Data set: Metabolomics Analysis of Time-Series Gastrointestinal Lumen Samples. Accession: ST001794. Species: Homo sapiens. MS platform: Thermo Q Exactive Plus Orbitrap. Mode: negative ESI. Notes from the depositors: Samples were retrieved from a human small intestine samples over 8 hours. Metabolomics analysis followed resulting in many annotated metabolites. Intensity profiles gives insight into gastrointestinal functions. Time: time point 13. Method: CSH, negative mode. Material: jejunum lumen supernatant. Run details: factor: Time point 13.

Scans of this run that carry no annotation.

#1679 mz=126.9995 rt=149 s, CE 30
116.8285:100 117.4642:92

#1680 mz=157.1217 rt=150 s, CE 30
75.0067:3 93.0522:7 96.9743:12 98.9373:5 98.9699:3 113.9245:46 157.1217:100

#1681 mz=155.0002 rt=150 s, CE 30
72.9914:100

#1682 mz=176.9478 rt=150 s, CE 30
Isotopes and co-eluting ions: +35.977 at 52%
94.9791:14 156.9415:100 158.9363:10 176.9470:18

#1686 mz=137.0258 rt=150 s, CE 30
76.9685:25 78.4240:8 94.9789:100

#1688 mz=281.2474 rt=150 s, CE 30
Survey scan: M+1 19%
70.3098:1 281.2473:100

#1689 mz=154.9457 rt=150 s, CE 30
72.9913:1 154.9457:100

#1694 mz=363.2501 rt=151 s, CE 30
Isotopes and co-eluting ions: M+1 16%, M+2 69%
281.2474:100 363.2504:16

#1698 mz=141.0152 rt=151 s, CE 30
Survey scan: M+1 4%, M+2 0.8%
90.4875:97 141.0183:100

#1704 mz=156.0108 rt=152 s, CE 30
78.9719:3 79.9794:2 92.0489:43 156.0108:100

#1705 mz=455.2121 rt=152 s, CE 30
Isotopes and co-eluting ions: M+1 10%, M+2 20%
154.9457:80 172.9563:100 281.2479:18

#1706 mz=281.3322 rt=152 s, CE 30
70.3098:100

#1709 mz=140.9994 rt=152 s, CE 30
91.9525:100

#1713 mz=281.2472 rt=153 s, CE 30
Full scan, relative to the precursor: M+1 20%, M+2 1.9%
70.3099:1 281.2473:100

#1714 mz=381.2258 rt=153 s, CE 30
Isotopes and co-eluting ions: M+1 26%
98.9703:67 281.2474:100 282.2505:7 283.2538:11

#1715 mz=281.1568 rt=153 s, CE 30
281.1733:1 281.1896:1 281.2473:100 281.3414:1

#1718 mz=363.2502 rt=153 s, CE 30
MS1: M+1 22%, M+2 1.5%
281.2473:100 363.2502:18

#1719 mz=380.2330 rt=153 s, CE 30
281.2476:35 282.2507:100

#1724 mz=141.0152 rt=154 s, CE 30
74.4669:86 107.9238:97 114.9928:100 141.0185:86

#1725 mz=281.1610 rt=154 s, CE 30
70.3099:100

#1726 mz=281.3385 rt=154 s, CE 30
70.3098:100

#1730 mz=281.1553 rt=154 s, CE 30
70.3099:100

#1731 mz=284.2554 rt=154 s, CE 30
71.0624:1 284.2566:100

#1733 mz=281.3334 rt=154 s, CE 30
70.3100:100

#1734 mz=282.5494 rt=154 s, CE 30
282.1583:1 282.1752:1 282.2507:100 282.3084:1 282.3239:1

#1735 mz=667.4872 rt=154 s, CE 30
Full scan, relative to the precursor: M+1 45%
281.2473:100 363.2500:39 585.4849:37

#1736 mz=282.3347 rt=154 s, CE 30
282.1767:1 282.2506:100 282.3234:1 282.3454:1

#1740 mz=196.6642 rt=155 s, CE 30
71.9118:91 91.5729:100 114.7897:97 116.5445:99

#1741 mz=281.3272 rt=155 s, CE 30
281.1734:1 281.2473:100 281.3226:1 281.3403:1

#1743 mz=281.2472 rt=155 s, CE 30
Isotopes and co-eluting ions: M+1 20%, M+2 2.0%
70.3100:1 281.2473:100

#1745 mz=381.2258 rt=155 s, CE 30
78.9642:3 98.9703:61 281.2474:100 282.2509:7 283.2535:11

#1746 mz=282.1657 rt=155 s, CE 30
70.5608:100

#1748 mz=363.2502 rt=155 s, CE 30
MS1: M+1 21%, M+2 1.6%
281.2474:100 363.2503:16

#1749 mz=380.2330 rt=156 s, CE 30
281.2474:33 282.2508:100

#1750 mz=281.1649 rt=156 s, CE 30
70.3100:100

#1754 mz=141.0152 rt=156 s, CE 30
86.2040:87 90.8777:92 102.8872:100 125.1253:93

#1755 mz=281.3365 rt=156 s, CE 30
70.3099:100

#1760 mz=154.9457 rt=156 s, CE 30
70.9049:1 90.9379:1 154.9457:100

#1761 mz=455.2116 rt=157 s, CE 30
154.9457:64 172.9564:100 281.2474:19

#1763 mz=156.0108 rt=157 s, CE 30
78.9717:2 79.9795:4 92.0489:45 156.0109:100
